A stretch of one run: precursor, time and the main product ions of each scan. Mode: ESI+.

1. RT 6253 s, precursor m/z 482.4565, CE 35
283.2331|0.17, 352.2542|0.11, 363.1562|0.08, 368.1270|0.10, 422.2885|0.15, 423.4709|0.14, 424.3581|0.20, 433.0213|0.13, 433.7432|0.08, 437.0695|0.09, 447.2240|0.19, 451.2332|0.69, 464.3919|0.55, 465.3119|1.00.

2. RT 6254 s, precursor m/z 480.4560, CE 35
293.2625|0.21, 310.3013|0.10, 337.1211|0.13, 378.2153|0.15, 382.6683|0.13, 392.3661|0.27, 418.3910|0.12, 420.3002|0.49, 422.2362|0.41, 423.3304|0.19, 434.3044|0.19, 437.3468|0.12, 462.3584|1.00, 463.2919|0.26.

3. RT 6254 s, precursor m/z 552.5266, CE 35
330.0348|0.18, 352.0368|0.18, 420.3356|0.18, 452.5185|0.28, 464.3899|0.34, 465.3030|0.20, 492.3665|0.43, 493.0671|0.21, 494.3083|0.37, 503.3743|0.42, 507.0430|0.29, 521.3398|0.42, 534.4486|1.00, 535.3912|0.89.

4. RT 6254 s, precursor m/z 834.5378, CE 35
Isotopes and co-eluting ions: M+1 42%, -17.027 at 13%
313.3383|0.50, 314.2606|0.45, 574.5418|1.00, 591.2761|0.46, 592.2764|0.52, 629.4106|0.26, 705.3995|0.37, 719.3646|0.24, 735.3983|0.23, 747.5411|0.46, 775.4521|0.98, 800.5171|0.56, 817.5080|0.69, 818.2413|0.56.

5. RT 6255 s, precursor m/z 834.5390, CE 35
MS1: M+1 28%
261.2808|0.12, 313.2975|0.56, 335.3976|0.37, 355.1183|0.12, 539.2861|0.28, 561.2830|0.35, 573.4628|0.88, 591.1562|0.82, 774.1030|0.18, 774.7507|0.20, 776.7014|0.19, 799.4250|0.55, 815.6832|0.22, 817.1065|1.00.

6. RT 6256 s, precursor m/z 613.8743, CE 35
311.2377|0.29, 425.3160|0.29, 441.1984|0.39, 465.2780|0.63, 481.3067|0.35, 483.3211|0.40, 499.2740|0.28, 511.3886|0.27, 525.4098|0.43, 539.3564|0.43, 553.3260|0.68, 555.4214|0.51, 569.4741|0.25, 595.2920|1.00.

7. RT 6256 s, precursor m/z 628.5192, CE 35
338.2551|0.21, 375.3205|0.25, 382.1741|0.26, 415.9818|0.34, 480.2454|0.27, 516.5484|0.22, 524.5013|0.28, 528.5635|0.21, 554.5239|0.38, 569.7641|0.26, 579.5110|0.23, 585.7458|0.21, 610.5923|1.00, 611.4465|0.88.

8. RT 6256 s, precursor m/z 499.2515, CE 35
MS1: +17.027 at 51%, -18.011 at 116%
254.9572|0.37, 293.2181|0.36, 295.1138|0.56, 351.1339|0.70, 353.1671|0.39, 367.1733|0.68, 381.3294|0.34, 383.1850|0.48, 411.1462|0.36, 425.2218|0.76, 439.2596|0.98, 450.9002|0.38, 467.3748|1.00, 481.2927|0.69.

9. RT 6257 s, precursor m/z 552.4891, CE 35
380.2185|0.14, 394.2556|0.15, 464.3485|0.29, 476.3960|0.15, 478.5546|0.18, 490.4416|0.17, 492.4080|0.58, 493.5908|0.16, 494.4451|0.20, 496.2818|0.18, 503.2147|0.16, 521.4083|0.16, 534.4650|1.00, 535.2579|0.36.

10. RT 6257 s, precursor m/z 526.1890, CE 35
295.2269|0.37, 327.2634|0.33, 393.4239|0.28, 396.1758|0.27, 422.3256|0.30, 438.2424|0.32, 452.3131|0.39, 466.3431|0.39, 468.4460|0.26, 477.4366|0.31, 494.4478|0.35, 507.3450|0.41, 508.4100|1.00, 509.3221|0.79.

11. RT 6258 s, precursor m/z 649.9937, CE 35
461.2426|0.19, 475.4092|0.22, 491.4071|0.33, 517.2571|0.20, 519.4216|0.16, 549.4139|0.17, 561.2991|0.30, 575.3938|0.25, 587.6577|0.19, 589.4493|1.00, 591.4941|0.34, 593.5258|0.25, 631.4260|0.99, 632.4318|0.35.

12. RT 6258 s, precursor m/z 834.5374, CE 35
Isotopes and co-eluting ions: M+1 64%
261.3043|0.12, 313.2462|0.47, 335.2698|0.30, 539.2383|0.45, 561.2108|0.29, 573.5230|1.00, 590.6014|0.16, 591.3946|0.63, 774.4249|0.30, 781.5618|0.18, 799.2433|0.24, 815.6822|0.18, 816.8047|0.58, 817.4580|0.60.

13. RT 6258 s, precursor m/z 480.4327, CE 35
293.1364|0.12, 367.4231|0.10, 391.7558|0.20, 393.2871|0.12, 417.2965|0.14, 420.4608|0.25, 422.1857|0.32, 423.2016|0.10, 434.4932|0.16, 436.3086|0.12, 444.6965|0.18, 449.3886|0.21, 462.3710|1.00, 463.2679|0.42.

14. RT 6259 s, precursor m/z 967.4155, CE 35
351.1567|0.37, 371.3564|0.24, 477.1166|0.32, 531.7786|0.50, 544.4387|0.41, 630.8932|0.32, 690.8539|0.31, 718.6569|0.29, 767.6494|0.24, 777.7265|0.40, 880.5165|0.28, 893.8242|0.30, 907.0253|0.63, 949.5225|1.00.

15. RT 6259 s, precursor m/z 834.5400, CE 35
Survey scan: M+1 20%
335.3546|0.55, 462.7191|0.09, 539.3706|0.38, 561.2053|0.45, 573.4952|0.91, 591.3373|0.73, 745.4159|0.17, 772.6357|0.10, 773.7408|0.13, 788.5743|0.11, 799.4836|0.44, 815.7067|0.12, 816.5952|0.16, 817.2289|1.00.

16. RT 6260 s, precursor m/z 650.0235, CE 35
431.3735|0.18, 461.4298|0.21, 475.5097|0.21, 519.5500|0.20, 533.3842|0.16, 561.2834|0.25, 575.4200|0.35, 589.3878|1.00, 591.4370|0.55, 593.5109|0.52, 603.3787|0.17, 605.3101|0.16, 631.4691|0.90, 632.5443|0.19.

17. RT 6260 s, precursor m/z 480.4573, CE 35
307.3134|0.14, 364.3527|0.23, 392.2502|0.24, 418.3859|0.14, 419.3571|0.22, 420.3311|0.46, 421.2133|0.30, 422.2278|0.29, 423.2909|0.28, 444.3878|0.13, 445.1750|0.13, 449.2827|0.16, 462.3957|1.00, 463.3632|0.65.

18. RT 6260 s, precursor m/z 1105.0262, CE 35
418.3920|0.57, 419.3311|0.41, 489.5012|0.54, 613.5115|0.47, 756.7449|0.41, 761.4424|0.37, 833.6610|0.59, 841.5411|0.36, 904.7198|0.40, 972.9062|0.90, 1016.5229|0.50, 1030.5415|0.72, 1047.0232|0.95, 1086.5382|1.00.

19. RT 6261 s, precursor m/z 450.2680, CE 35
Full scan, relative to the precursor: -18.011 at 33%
292.3066|0.12, 334.0997|0.11, 336.3029|0.12, 348.2597|0.12, 362.3177|0.26, 376.4235|0.19, 388.4380|0.15, 390.4334|0.30, 391.4442|0.13, 392.3759|0.35, 404.4031|0.14, 406.2816|0.17, 415.1331|0.13, 432.1568|1.00.

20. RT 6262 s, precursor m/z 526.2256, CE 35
220.9824|0.25, 293.1749|0.24, 354.2167|0.27, 394.4146|0.27, 407.1799|0.35, 466.2888|0.85, 468.1767|0.38, 477.2210|0.71, 491.3642|0.22, 494.1971|0.37, 495.2310|0.22, 507.4554|1.00, 508.4478|0.87, 509.2399|0.80.

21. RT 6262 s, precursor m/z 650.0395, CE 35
461.3391|0.21, 489.3831|0.16, 517.2880|0.17, 519.4094|0.16, 535.3658|0.16, 561.4745|0.41, 575.4515|0.34, 587.4979|0.20, 589.4384|1.00, 591.5463|0.27, 593.2537|0.27, 603.5696|0.21, 631.4500|0.88, 632.4243|0.38.

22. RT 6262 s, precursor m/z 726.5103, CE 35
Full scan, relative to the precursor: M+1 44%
348.1938|0.17, 493.2048|0.16, 578.3943|0.17, 584.4854|0.19, 609.4391|0.17, 637.9636|0.26, 647.3686|0.20, 666.0134|0.30, 667.5165|0.29, 681.5947|0.25, 691.5345|0.20, 695.0261|0.54, 708.6025|1.00, 709.5604|0.16.

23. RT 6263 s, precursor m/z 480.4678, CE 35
308.2346|0.10, 309.3265|0.09, 379.1211|0.11, 392.3375|0.24, 406.2916|0.18, 420.2926|0.52, 421.3116|0.15, 422.1824|0.21, 423.3910|0.18, 434.2995|0.18, 448.5145|0.09, 449.2988|0.21, 462.3391|1.00, 463.3044|0.60.

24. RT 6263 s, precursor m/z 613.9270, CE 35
235.1885|0.31, 325.2881|0.36, 351.1908|0.31, 383.1931|0.37, 409.3763|0.38, 425.2822|0.47, 441.3777|0.34, 481.2592|0.32, 483.1395|0.29, 525.3099|0.51, 539.3477|0.45, 553.4212|0.82, 555.3972|0.59, 595.4322|1.00.

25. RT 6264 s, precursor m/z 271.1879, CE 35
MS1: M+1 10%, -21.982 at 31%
85.0812|0.09, 115.9231|0.06, 150.8642|0.10, 158.0692|0.25, 173.0525|0.12, 184.8283|0.11, 187.2265|0.09, 198.9978|0.08, 253.0923|1.00.

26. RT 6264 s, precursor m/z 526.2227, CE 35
312.1133|0.17, 394.0931|0.21, 445.1951|0.20, 449.3465|0.33, 451.3751|0.19, 463.4681|0.33, 466.1682|0.37, 467.5679|0.26, 468.4259|0.20, 477.2804|0.54, 495.4835|0.17, 507.2924|0.60, 508.3033|1.00, 509.2385|0.84.

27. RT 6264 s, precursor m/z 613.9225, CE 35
267.1317|0.19, 325.1617|0.21, 367.3439|0.27, 411.0334|0.36, 455.2579|0.24, 465.3157|0.27, 481.4730|0.29, 483.2675|0.27, 525.3529|0.22, 539.2285|0.26, 553.1993|0.43, 555.3011|0.34, 569.4470|0.19, 595.5435|1.00.

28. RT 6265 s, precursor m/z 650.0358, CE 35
403.4119|0.14, 477.3593|0.16, 489.3618|0.22, 491.5311|0.15, 531.4979|0.14, 561.4347|0.17, 575.3027|0.22, 587.4107|0.17, 588.9034|0.16, 589.5479|0.65, 591.4775|0.31, 593.4467|0.29, 631.5230|1.00, 632.5291|0.16.

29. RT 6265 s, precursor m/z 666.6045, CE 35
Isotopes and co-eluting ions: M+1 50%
311.3733|1.00, 352.2708|0.14, 451.2820|0.13, 459.2112|0.13, 478.3490|0.15, 548.2985|0.14, 603.7449|0.12, 606.4694|0.35, 617.2744|0.37, 620.7331|0.15, 634.3955|0.14, 635.3170|0.16, 648.4525|0.88, 649.4145|0.14.

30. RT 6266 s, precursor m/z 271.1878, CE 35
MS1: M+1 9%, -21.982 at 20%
87.9893|0.24, 135.0399|0.58, 186.0210|0.44, 196.9850|0.60, 211.1237|0.37, 229.1633|0.70, 243.2465|0.35, 253.1875|1.00, 254.0296|0.56.

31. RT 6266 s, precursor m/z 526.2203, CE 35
326.2870|0.25, 327.2885|0.37, 396.2584|0.28, 438.2816|0.36, 459.4606|0.24, 466.3463|0.59, 476.7064|0.31, 477.4288|0.28, 489.9460|0.28, 494.8845|0.47, 495.4955|0.22, 507.4425|0.47, 508.4175|1.00, 509.3148|0.89.

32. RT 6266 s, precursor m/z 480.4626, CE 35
310.2142|0.12, 336.2286|0.12, 349.9541|0.17, 376.3752|0.12, 392.3480|0.31, 420.3498|0.70, 421.2387|0.13, 422.2966|0.33, 431.3409|0.12, 434.5142|0.24, 435.2871|0.19, 449.1399|0.14, 462.2915|1.00, 463.3059|0.32.

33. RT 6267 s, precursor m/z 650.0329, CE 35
459.2780|0.14, 477.3419|0.23, 491.3214|0.14, 519.3739|0.30, 561.5152|0.16, 575.2635|0.18, 587.6158|0.17, 589.5831|0.88, 590.5644|0.12, 591.3796|0.27, 593.4507|0.13, 605.4471|0.17, 631.4834|1.00, 632.5839|0.20.

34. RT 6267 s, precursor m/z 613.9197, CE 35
309.1627|0.36, 383.3318|0.31, 453.3377|0.30, 467.5411|0.37, 481.3068|0.54, 483.4424|0.44, 495.1241|0.32, 525.3920|0.33, 539.3841|0.32, 553.5503|0.92, 555.3235|0.60, 567.4637|0.35, 595.4479|1.00, 596.5229|0.35.

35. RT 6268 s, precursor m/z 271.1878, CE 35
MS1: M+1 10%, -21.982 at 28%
112.0197|0.06, 129.8368|0.07, 157.1627|0.05, 158.1841|0.16, 180.8007|0.07, 184.2055|0.08, 201.1069|0.38, 225.1396|0.29, 229.1516|0.41, 242.8988|0.07, 252.2723|0.10, 253.1780|1.00, 255.0368|0.08.

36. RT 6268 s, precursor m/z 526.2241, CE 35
327.3031|0.29, 438.3902|0.37, 452.2360|0.21, 463.3970|0.31, 465.7850|0.33, 466.5235|0.28, 467.2178|0.22, 476.7886|0.26, 477.4222|0.34, 494.1971|0.18, 495.2853|0.44, 508.0550|0.53, 508.7824|0.32, 509.3853|1.00.

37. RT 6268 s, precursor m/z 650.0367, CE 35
491.4912|0.18, 501.3854|0.27, 517.4185|0.18, 519.4035|0.17, 535.5705|0.17, 561.5331|0.22, 575.3377|0.32, 589.4498|0.94, 591.4136|0.34, 592.7536|0.24, 593.5071|0.33, 614.2902|0.15, 631.3919|1.00, 632.5713|0.37.

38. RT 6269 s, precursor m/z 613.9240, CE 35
251.0231|0.25, 295.0931|0.28, 307.1236|0.24, 327.1918|0.22, 465.2214|0.25, 481.2159|0.27, 499.4494|0.24, 525.4509|0.64, 539.3401|0.34, 551.3702|0.28, 553.3171|0.47, 555.4606|0.29, 595.4704|1.00, 596.4395|0.32.

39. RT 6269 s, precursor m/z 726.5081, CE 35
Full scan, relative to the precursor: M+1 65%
309.2903|0.32, 397.2047|0.30, 497.4382|0.31, 626.4214|0.34, 639.4835|0.40, 649.6255|0.30, 666.5228|0.91, 676.8868|0.52, 681.2401|0.46, 682.5021|0.30, 695.2363|0.82, 707.7137|0.46, 708.4944|1.00, 709.8121|0.65.

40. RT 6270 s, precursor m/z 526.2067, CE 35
326.7416|1.00, 338.2301|0.30, 366.1287|0.34, 421.2095|0.36, 437.3342|0.37, 452.1500|0.72, 466.3175|0.85, 468.3939|0.80, 477.1458|0.48, 489.4330|0.32, 494.3329|0.60, 507.4812|0.90, 508.2492|0.99, 509.1857|0.93.

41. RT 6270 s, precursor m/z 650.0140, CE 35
461.4382|0.17, 475.5009|0.14, 517.3832|0.16, 531.4922|0.16, 533.3934|0.17, 549.4474|0.17, 561.4348|0.26, 575.3611|0.24, 587.3920|0.18, 589.4537|0.87, 591.5032|0.27, 593.4217|0.24, 631.4529|1.00, 632.6155|0.38.

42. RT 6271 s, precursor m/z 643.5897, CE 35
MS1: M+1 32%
455.1747|0.11, 511.1551|0.15, 513.1208|0.15, 541.5179|0.13, 543.4355|0.19, 555.4944|0.58, 569.4484|0.11, 581.5908|0.31, 583.4058|0.19, 585.4509|0.58, 597.7278|0.13, 599.6257|0.24, 607.7610|0.11, 625.4889|1.00.

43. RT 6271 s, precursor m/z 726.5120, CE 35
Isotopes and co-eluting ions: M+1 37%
550.1528|0.17, 648.5336|0.17, 652.4805|0.16, 654.5182|0.15, 663.4429|0.17, 666.4940|0.16, 668.7634|0.19, 680.4117|0.32, 681.8596|0.24, 690.1714|0.26, 695.4246|1.00, 707.4651|0.24, 708.4787|0.73, 709.2228|0.23.

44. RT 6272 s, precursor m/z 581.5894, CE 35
293.2345|0.20, 335.1954|0.19, 351.2105|0.21, 407.3192|0.26, 435.2985|0.26, 449.3229|0.37, 451.2435|0.29, 493.3838|0.25, 507.2514|0.18, 521.4324|1.00, 523.3963|0.49, 535.2214|0.21, 550.3963|0.19, 563.3872|0.77.

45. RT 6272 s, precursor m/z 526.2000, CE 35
353.2881|0.24, 354.2880|0.30, 367.2444|0.30, 407.4235|0.24, 452.0264|0.30, 463.3834|0.27, 466.3103|0.45, 468.3446|0.34, 477.2793|0.46, 480.4514|0.33, 495.0930|0.85, 507.5004|0.69, 508.5401|1.00, 509.3184|0.60.

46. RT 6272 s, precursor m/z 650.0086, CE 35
419.4118|0.17, 461.3864|0.18, 517.3596|0.14, 547.4595|0.17, 561.4350|0.31, 575.3179|0.21, 587.5908|0.23, 589.0875|0.41, 589.6880|0.40, 591.5389|0.37, 593.4479|0.18, 603.4630|0.16, 631.4405|1.00, 632.5124|0.25.

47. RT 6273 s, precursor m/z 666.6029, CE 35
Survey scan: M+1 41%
311.3314|0.82, 389.1979|0.08, 478.3414|0.09, 490.3718|0.10, 491.8060|0.09, 494.3333|0.08, 548.4166|0.07, 578.4595|0.25, 592.5131|0.18, 606.3514|0.28, 620.6929|0.08, 631.0300|0.16, 648.4841|1.00, 649.4507|0.31.

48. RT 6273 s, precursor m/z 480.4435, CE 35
281.2484|0.09, 392.0985|0.18, 393.0045|0.16, 406.1300|0.18, 419.4995|0.21, 420.2725|0.35, 421.2774|0.14, 422.2623|0.13, 435.3231|0.14, 436.7791|0.10, 444.7105|0.22, 449.0810|0.17, 462.3664|1.00, 463.3063|0.25.

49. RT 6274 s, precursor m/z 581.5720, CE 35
367.1406|0.17, 393.2653|0.25, 407.3564|0.14, 409.3706|0.19, 437.1563|0.14, 449.3472|0.19, 451.2429|0.17, 493.3860|0.24, 507.2737|0.39, 521.2950|0.61, 523.3823|0.22, 535.4304|0.16, 563.3947|1.00, 564.4510|0.14.

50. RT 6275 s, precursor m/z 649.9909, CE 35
405.1436|0.14, 461.5032|0.15, 517.3382|0.14, 519.3709|0.16, 547.4974|0.15, 561.5048|0.39, 575.3702|0.32, 587.5860|0.16, 589.4120|0.98, 591.3002|0.42, 593.4633|0.30, 603.4717|0.19, 631.4288|1.00, 632.5645|0.14.

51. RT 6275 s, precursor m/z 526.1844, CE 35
279.1482|0.60, 295.1516|0.49, 352.2671|0.38, 393.2425|0.41, 438.2946|0.44, 466.3210|0.92, 467.2849|0.61, 468.3737|0.54, 477.3162|0.41, 494.3947|0.39, 495.1833|0.39, 507.4507|0.97, 508.3319|0.57, 509.3497|1.00.

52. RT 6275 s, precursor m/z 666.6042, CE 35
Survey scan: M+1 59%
237.1140|0.08, 492.1569|0.11, 494.4341|0.15, 599.3603|0.10, 603.3609|0.11, 606.4772|0.27, 608.5349|0.17, 610.5337|0.13, 616.9776|0.14, 617.6794|0.11, 634.6628|0.08, 635.5279|0.10, 648.5836|1.00, 649.5386|0.20.

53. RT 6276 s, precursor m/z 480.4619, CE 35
321.0253|0.12, 334.1049|0.11, 364.1656|0.12, 376.2396|0.15, 378.3560|0.19, 380.3312|0.26, 392.3090|0.21, 418.3948|0.26, 420.2801|0.79, 421.1110|0.17, 422.3097|0.23, 444.3274|0.13, 462.3625|1.00, 463.3219|0.37.

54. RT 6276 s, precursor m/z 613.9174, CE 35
311.1113|0.35, 351.2909|0.39, 441.2736|0.36, 465.3096|0.37, 481.4089|0.29, 483.2811|0.49, 523.2858|0.30, 525.4574|0.50, 551.0784|0.30, 553.4308|0.90, 555.3706|0.67, 569.6171|0.31, 595.3990|1.00, 596.5193|0.48.

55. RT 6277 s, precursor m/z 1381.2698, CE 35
533.7242|1.00, 762.6720|0.87, 882.6250|0.86, 949.4368|0.49, 980.9474|0.58, 1002.8589|0.81, 1072.5299|0.78, 1098.5421|0.89, 1145.5519|0.76, 1160.2050|0.81, 1166.4895|0.66, 1250.6980|0.98, 1258.7968|0.55, 1363.5892|0.97.

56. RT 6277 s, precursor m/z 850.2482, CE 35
266.9533|0.29, 605.7155|0.40, 675.7404|0.45, 677.6724|0.52, 735.1074|0.46, 761.5460|0.35, 775.3934|0.35, 787.7980|0.38, 789.0024|0.46, 789.7343|0.80, 790.5999|0.51, 791.6565|0.55, 831.5864|1.00, 832.6360|0.47.

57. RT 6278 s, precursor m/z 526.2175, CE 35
327.0760|0.16, 335.6739|0.18, 367.0571|0.19, 434.2751|0.15, 463.5616|0.21, 466.3350|0.57, 467.3759|0.28, 477.2874|0.42, 479.9543|0.15, 490.2283|0.17, 494.5164|0.16, 495.3690|0.30, 508.2499|0.81, 509.2946|1.00.

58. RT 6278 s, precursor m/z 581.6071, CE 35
335.2655|0.40, 393.3087|0.37, 407.2639|0.38, 421.1469|0.27, 449.3154|0.26, 479.4655|0.29, 493.3284|0.51, 507.4042|0.54, 521.3640|1.00, 523.3578|0.38, 549.4761|0.26, 550.3817|0.31, 563.3365|0.85, 564.5090|0.26.

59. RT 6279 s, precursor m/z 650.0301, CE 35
477.4000|0.30, 501.3438|0.24, 533.3183|0.30, 549.4871|0.26, 561.5103|0.26, 575.4725|0.24, 587.4957|0.25, 589.4405|1.00, 590.3856|0.26, 591.4026|0.61, 592.5961|0.29, 593.4257|0.48, 631.5197|0.93, 632.6866|0.40.

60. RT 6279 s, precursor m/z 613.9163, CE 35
295.2465|0.39, 367.2766|0.40, 369.1659|0.36, 381.1448|0.36, 425.2042|0.45, 467.3820|0.39, 481.2845|0.36, 525.2161|0.35, 539.1690|0.39, 553.3168|0.60, 555.4330|0.49, 564.2811|0.47, 595.4053|1.00, 596.4282|0.51.

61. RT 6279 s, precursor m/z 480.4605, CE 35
293.1611|0.15, 350.3377|0.15, 366.4495|0.18, 380.2540|0.24, 392.1820|0.29, 393.2370|0.18, 420.3078|0.41, 422.3568|0.47, 423.2761|0.20, 435.0189|0.19, 444.2406|0.21, 445.2807|0.18, 462.2600|1.00, 463.3211|0.51.

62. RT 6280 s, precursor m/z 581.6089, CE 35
277.2252|0.27, 353.1642|0.20, 365.2327|0.20, 407.2375|0.22, 409.3299|0.28, 435.2686|0.27, 449.3395|0.21, 479.3723|0.22, 493.3428|0.54, 507.2697|0.54, 521.3821|1.00, 523.4033|0.32, 563.3499|0.64, 564.3874|0.26.

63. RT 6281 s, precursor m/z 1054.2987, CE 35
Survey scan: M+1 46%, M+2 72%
515.3019|0.12, 645.2102|0.11, 647.2911|0.12, 705.6639|0.16, 754.6499|0.17, 825.6110|0.19, 841.7159|0.13, 847.7850|0.13, 915.5864|0.12, 921.3020|0.26, 979.6910|0.14, 993.4147|0.14, 994.0850|0.15, 1035.9736|1.00.

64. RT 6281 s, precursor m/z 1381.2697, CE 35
383.3756|0.49, 701.4373|0.34, 796.4694|0.87, 802.2521|0.39, 851.6331|0.51, 880.6356|0.60, 943.5941|0.66, 1075.3130|0.60, 1097.5376|0.39, 1164.7181|0.39, 1206.2810|1.00, 1276.5331|0.62, 1306.6235|0.68, 1362.8794|0.37.

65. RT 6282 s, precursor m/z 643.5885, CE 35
249.1473|0.12, 311.2511|0.15, 411.3175|0.08, 455.2886|0.16, 513.3563|0.16, 541.3698|0.12, 543.5499|0.09, 555.5803|0.58, 569.4529|0.12, 583.4423|0.37, 585.5630|0.65, 599.5654|0.19, 613.3931|0.09, 625.4629|1.00.

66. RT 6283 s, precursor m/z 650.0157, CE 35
349.3693|0.14, 461.2857|0.15, 475.5530|0.20, 477.2482|0.16, 491.3613|0.21, 517.3510|0.15, 531.4128|0.20, 561.3580|0.25, 575.3997|0.30, 589.4765|1.00, 591.4166|0.29, 593.5435|0.31, 631.4626|0.95, 632.4529|0.32.

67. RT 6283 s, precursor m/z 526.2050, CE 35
295.3344|0.44, 311.2449|0.30, 327.3027|0.32, 338.2365|0.33, 366.1674|0.31, 438.4333|0.46, 449.2134|0.28, 464.8859|0.31, 465.9783|0.65, 467.4519|0.47, 490.4822|0.27, 507.3423|0.81, 508.3246|1.00, 509.2447|0.83.

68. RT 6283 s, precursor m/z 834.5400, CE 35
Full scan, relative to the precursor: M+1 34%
261.2045|0.13, 313.3012|0.52, 335.3309|0.41, 465.3198|0.11, 539.3350|0.36, 561.2498|0.36, 573.5295|0.73, 590.9350|0.25, 591.5408|0.41, 756.6378|0.09, 772.8605|0.09, 774.5844|0.23, 799.4814|0.28, 817.2485|1.00.

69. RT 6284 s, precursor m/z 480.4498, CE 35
155.1503|0.14, 277.0047|0.14, 366.3389|0.23, 406.2398|0.24, 418.4469|0.22, 420.0124|0.44, 422.4697|0.25, 423.2855|0.23, 424.2267|0.27, 434.3148|0.14, 444.3747|0.25, 449.2586|0.18, 462.3589|1.00, 463.3195|0.69.

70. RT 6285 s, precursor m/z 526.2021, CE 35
327.2224|0.26, 353.3284|0.49, 378.1501|0.18, 396.2529|0.23, 438.3276|0.32, 452.2393|0.19, 465.3357|0.18, 466.3533|0.37, 467.3854|0.18, 477.2498|0.48, 495.3158|0.24, 507.2645|0.79, 508.3772|0.79, 509.2621|1.00.

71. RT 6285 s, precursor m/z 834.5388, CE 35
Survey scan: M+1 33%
243.1594|0.08, 313.2997|0.51, 335.3750|0.28, 539.3732|0.33, 561.2545|0.19, 573.4797|0.68, 591.4503|0.36, 646.6219|0.08, 746.4543|0.09, 774.6011|0.20, 781.4968|0.09, 799.3433|0.29, 815.4787|0.11, 817.2523|1.00.

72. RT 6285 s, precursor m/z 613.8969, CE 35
325.0795|0.25, 351.2841|0.24, 367.1342|0.28, 425.1935|0.35, 441.3181|0.33, 481.2427|0.28, 483.2274|0.25, 525.2210|0.34, 539.4001|0.34, 553.3693|0.72, 555.5211|0.41, 564.5733|0.37, 595.4424|1.00, 596.7024|0.35.

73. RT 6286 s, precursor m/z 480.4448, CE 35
169.0727|0.20, 252.8895|0.18, 334.2933|0.18, 365.3244|0.17, 389.1230|0.20, 406.0992|0.17, 418.3253|0.37, 419.7647|0.27, 420.3772|0.55, 422.3082|0.52, 434.3728|0.38, 448.8154|0.31, 462.2520|1.00, 463.2727|0.32.

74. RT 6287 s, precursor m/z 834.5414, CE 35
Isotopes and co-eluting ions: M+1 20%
313.3399|0.56, 335.2931|0.42, 538.8717|0.18, 539.4946|0.24, 561.1113|0.19, 573.0172|0.12, 573.6186|0.77, 590.5245|0.18, 591.3957|1.00, 745.6640|0.11, 763.5445|0.11, 774.7393|0.11, 799.5521|0.43, 817.2468|0.98.

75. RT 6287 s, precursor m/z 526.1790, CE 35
235.0543|0.28, 351.3465|0.25, 353.2887|0.49, 435.7463|0.24, 451.2030|0.41, 465.3832|0.60, 466.4220|0.46, 467.3360|0.29, 479.3979|0.23, 494.3242|0.43, 495.2446|0.24, 507.3275|0.68, 508.4337|1.00, 509.3538|0.55.

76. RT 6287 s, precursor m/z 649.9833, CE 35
443.2638|0.17, 477.5172|0.20, 489.3755|0.20, 491.4077|0.16, 517.3707|0.17, 519.4141|0.18, 561.4746|0.28, 575.3867|0.33, 587.4321|0.21, 589.4591|0.66, 591.4172|0.35, 593.4346|0.26, 631.4940|1.00, 632.6079|0.26.

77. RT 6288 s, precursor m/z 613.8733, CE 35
277.0454|0.40, 293.1525|0.30, 365.2772|0.35, 381.3229|0.32, 407.2050|0.38, 455.3951|0.37, 467.3544|0.40, 483.3318|0.41, 525.4460|0.56, 539.4404|0.34, 551.4702|0.34, 553.3128|1.00, 555.4323|0.44, 595.4029|0.72.

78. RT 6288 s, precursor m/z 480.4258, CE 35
308.3348|0.18, 337.1794|0.30, 376.0661|0.23, 390.3213|0.25, 393.2748|0.30, 406.2255|0.24, 420.3977|0.57, 422.3095|0.45, 423.2832|0.20, 434.4082|0.19, 444.8805|0.24, 449.3241|0.23, 462.2540|0.76, 463.0352|1.00.

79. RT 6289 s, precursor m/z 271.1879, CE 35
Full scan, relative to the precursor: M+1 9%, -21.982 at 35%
97.0866|0.13, 116.0571|0.08, 123.1260|0.09, 144.9500|0.11, 159.1411|0.18, 176.0345|0.07, 183.1326|0.12, 201.1698|0.27, 228.2889|0.07, 230.7846|0.13, 235.9369|0.17, 237.1279|0.09, 253.2125|1.00, 254.1492|0.14.

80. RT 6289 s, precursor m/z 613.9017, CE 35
251.1424|0.32, 323.2409|0.29, 353.3802|0.30, 397.3196|0.34, 441.2866|0.35, 481.0986|0.62, 483.2065|0.46, 525.3126|0.60, 539.3414|0.33, 553.4852|0.61, 555.4177|0.70, 569.3480|0.51, 595.5082|1.00, 596.3791|0.46.

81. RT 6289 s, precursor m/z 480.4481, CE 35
268.2301|0.16, 309.2892|0.17, 363.8170|0.17, 376.3683|0.18, 380.3964|0.18, 381.1364|0.18, 391.7893|0.15, 393.3154|0.17, 418.3320|0.16, 420.3466|0.20, 434.2181|0.15, 444.4333|0.35, 462.4442|1.00, 463.3893|0.36.

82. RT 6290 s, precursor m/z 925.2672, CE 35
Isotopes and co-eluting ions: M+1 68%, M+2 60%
471.7454|0.38, 585.6493|0.32, 627.1791|0.43, 695.6710|0.52, 713.9102|0.31, 728.9637|0.29, 793.5592|0.45, 823.4497|0.33, 863.6722|1.00, 865.0950|0.34, 881.3950|0.54, 889.8792|0.40, 897.2215|0.36, 907.6771|0.92.

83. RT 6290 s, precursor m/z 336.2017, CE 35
114.9511|0.09, 191.8126|0.12, 195.2330|0.12, 202.2453|0.15, 208.9691|0.09, 273.1024|0.14, 276.2964|0.27, 278.3080|0.61, 300.2174|0.17, 301.2936|0.18, 305.3438|0.11, 317.3611|0.29, 318.2739|1.00, 320.8638|0.13.

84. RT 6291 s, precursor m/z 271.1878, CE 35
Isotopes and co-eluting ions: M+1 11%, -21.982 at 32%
124.8957|0.08, 135.0718|0.14, 144.8723|0.11, 157.0375|0.28, 158.1191|0.27, 161.8823|0.16, 172.9367|0.09, 185.1315|0.12, 193.0014|0.10, 199.0744|0.23, 201.2259|0.09, 243.1218|0.34, 253.2751|1.00, 256.9262|0.16.

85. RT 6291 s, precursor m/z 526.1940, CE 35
337.3682|0.20, 338.2559|0.20, 353.2537|0.19, 423.2139|0.19, 438.2846|0.18, 465.3931|0.19, 466.2813|0.43, 467.3833|0.31, 477.3294|0.18, 480.3450|0.19, 495.4668|0.33, 507.4451|0.57, 508.2435|0.51, 509.2091|1.00.

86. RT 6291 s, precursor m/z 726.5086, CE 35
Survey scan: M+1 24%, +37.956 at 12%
485.5843|0.14, 496.4342|0.16, 537.2082|0.23, 568.6806|0.16, 641.2055|0.13, 665.6516|0.14, 666.6432|0.16, 667.3583|0.15, 677.4341|0.22, 680.3480|0.18, 681.6098|0.18, 695.4262|1.00, 708.3895|0.53, 709.4053|0.46.

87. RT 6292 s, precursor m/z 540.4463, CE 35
284.8579|0.03, 327.2532|0.09, 328.9008|0.04, 451.9117|0.03, 473.3777|0.06, 482.3464|0.03, 491.2937|0.08, 509.2474|0.11, 521.7075|0.02, 522.5043|0.13, 523.2469|1.00.

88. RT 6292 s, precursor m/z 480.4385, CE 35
275.0320|0.12, 309.0638|0.14, 377.9719|0.14, 392.1370|0.33, 406.2777|0.18, 420.3697|0.70, 422.4281|0.41, 423.3707|0.15, 425.2508|0.32, 434.4466|0.13, 436.3614|0.21, 444.8531|0.27, 462.3782|1.00, 463.3914|0.33.

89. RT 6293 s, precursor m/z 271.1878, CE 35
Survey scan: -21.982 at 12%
121.8790|0.07, 143.0838|0.07, 158.1581|0.14, 173.2160|0.06, 201.2310|0.04, 210.8268|0.05, 212.8918|0.10, 215.1321|0.36, 225.1275|0.11, 230.8975|0.08, 253.2846|1.00, 254.2992|0.05, 268.2023|0.05, 269.2174|0.05.

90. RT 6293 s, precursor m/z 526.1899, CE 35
327.3236|0.22, 353.2520|0.29, 394.3189|0.29, 438.3481|0.52, 466.2892|0.55, 467.4539|0.29, 468.2849|0.25, 477.5731|0.30, 480.2199|0.21, 494.2593|0.31, 495.0969|0.24, 507.3598|0.89, 508.3148|1.00, 509.2825|0.96.

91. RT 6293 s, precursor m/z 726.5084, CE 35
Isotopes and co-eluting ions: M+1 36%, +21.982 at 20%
482.4665|0.15, 503.5632|0.18, 523.8028|0.17, 527.6689|0.18, 639.5259|0.19, 665.8670|0.15, 666.7693|0.46, 677.3062|0.22, 681.0700|0.27, 694.6783|0.24, 695.3593|1.00, 707.7499|0.59, 708.6197|0.72, 709.7597|0.23.

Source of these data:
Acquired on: LTQ-FT (Thermo Fisher Scientific)
Sample: blank injection
Data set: LC-MS analysis of parsley
